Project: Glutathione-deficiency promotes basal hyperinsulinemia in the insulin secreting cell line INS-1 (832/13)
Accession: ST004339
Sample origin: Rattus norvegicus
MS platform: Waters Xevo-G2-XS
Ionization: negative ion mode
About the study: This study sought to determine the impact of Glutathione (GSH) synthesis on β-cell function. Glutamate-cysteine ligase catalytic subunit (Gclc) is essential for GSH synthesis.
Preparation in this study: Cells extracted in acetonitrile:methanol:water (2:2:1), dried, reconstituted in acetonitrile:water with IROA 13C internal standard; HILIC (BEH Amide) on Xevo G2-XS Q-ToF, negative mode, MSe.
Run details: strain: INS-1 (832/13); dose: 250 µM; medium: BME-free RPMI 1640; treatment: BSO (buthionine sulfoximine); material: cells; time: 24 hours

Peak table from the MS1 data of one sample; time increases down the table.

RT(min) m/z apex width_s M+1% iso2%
1.85 221.031 5.4e3 7 - -
1.85 248.970 1.6e4 2 - -
1.86 256.958 2.7e4 8 - -
1.86 260.069 9.6e3 13 - -
1.87 212.223 3.1e4 105 - -
1.87 212.339 7.9e3 64 - -
1.88 499.291 8.5e3 24 - -
1.89 690.510 7.0e3 3 - -
1.89 741.527 5.2e3 3 - -
1.90 256.962 2.4e4 2 - -
1.91 131.070 6.7e3 35 - -
1.91 242.174 5.7e4 8 15 -
1.91 555.272 2.8e4 15 - -
1.91 507.272 2.7e4 27 24 -
1.92 498.288 2.9e4 22 - -
1.92 165.066 1.1e4 49 - -
1.94 234.920 6.2e3 25 - -
1.94 232.925 5.4e4 14 - -
1.94 505.255 5.7e3 26 - -
1.95 214.071 2.5e4 112 - -
1.95 556.275 8.2e3 54 - -
1.95 484.275 8.1e3 23 - -
1.95 265.149 7.2e3 1 - -
1.98 213.077 6.9e4 111 - -
1.98 483.270 3.5e4 22 - -
1.98 531.271 1.5e4 47 - -
1.99 843.596 8.8e3 3 - -
1.99 533.286 8.2e3 53 32 -
1.99 392.288 7.0e3 16 - -
1.99 482.259 6.7e3 21 - -
2.00 228.159 1.4e4 10 15 -
2.01 481.256 2.9e4 20 - -
2.03 391.284 2.7e4 15 - -
2.05 823.566 7.8e3 4 - -
2.05 799.559 6.3e3 4 - -
2.07 266.107 7.9e3 13 - -
2.09 173.117 9.1e3 15 - -
2.09 235.074 8.3e3 6 - -
2.09 256.233 1.2e4 3 - -
2.10 137.985 8.6e3 8 - -
2.11 872.600 8.1e3 7 53 -
2.11 822.585 5.3e3 5 - -
2.12 232.922 4.7e4 3 - -
2.12 276.065 1.6e4 8 15 -
2.12 256.237 1.2e4 14 - -
2.13 248.970 1.6e4 4 - -
2.13 227.090 6.7e3 7 - -
2.14 242.174 7.2e4 5 - -
2.15 232.925 4.3e4 2 - -
2.15 204.050 7.4e3 8 - -
2.15 234.923 5.2e3 2 - -
2.18 203.030 1.1e4 5 - -
2.18 227.093 7.1e3 2 - -
2.18 902.589 1.1e4 7 51 -
2.19 904.605 1.3e4 5 52 -
2.19 231.976 6.7e3 20 - -
2.19 200.128 1.5e4 10 14 -
2.19 906.620 1.4e4 5 51 -
2.19 918.618 1.1e4 4 58 -
2.19 221.031 6.1e3 18 - -
2.19 952.607 5.2e3 3 55 -
2.20 920.633 1.2e4 4 48 51
2.20 930.623 1.1e4 5 51 34
2.20 313.237 9.2e3 11 - -
2.20 170.081 8.8e3 11 - -
2.20 810.567 7.8e3 3 43 -
2.20 952.619 5.8e3 5 50 106
2.20 890.590 4.6e4 3 50 -
2.20 876.578 3.4e4 3 51 -
2.20 824.568 1.4e4 2 - -
2.20 253.032 1.3e4 4 - -
2.20 928.608 1.2e4 5 58 -
2.20 833.593 8.4e3 2 77 -
2.20 874.560 7.0e3 7 - -
2.20 926.595 6.3e3 7 - -
2.20 369.300 6.0e3 7 25 -
2.21 892.607 7.7e4 3 45 68
2.21 878.592 5.4e4 4 47 -
2.21 880.607 4.0e4 5 41 32
2.21 888.574 7.4e3 4 62 -
2.21 898.605 5.5e3 3 - -
2.21 808.584 2.2e4 4 41 -
2.21 896.620 2.1e4 5 44 -
2.21 807.573 1.4e4 5 - -
2.21 307.110 6.3e3 10 - -
2.21 950.610 6.2e3 6 - -
2.21 948.593 5.4e3 6 63 -
2.22 822.590 1.4e4 6 - -
2.22 849.573 8.6e3 6 - -
2.22 850.564 8.4e4 3 49 -
2.22 552.271 1.1e4 14 - -
2.22 862.564 8.6e3 5 56 -
2.23 528.271 2.9e4 14 26 -
2.23 719.464 1.3e4 4 - -
2.23 228.159 1.2e4 5 - -
2.23 734.513 6.1e3 4 - -
2.23 147.065 1.5e4 15 - -
2.23 797.586 1.1e4 5 - -
2.23 231.979 7.0e3 3 - -
2.23 303.232 5.6e3 7 - -
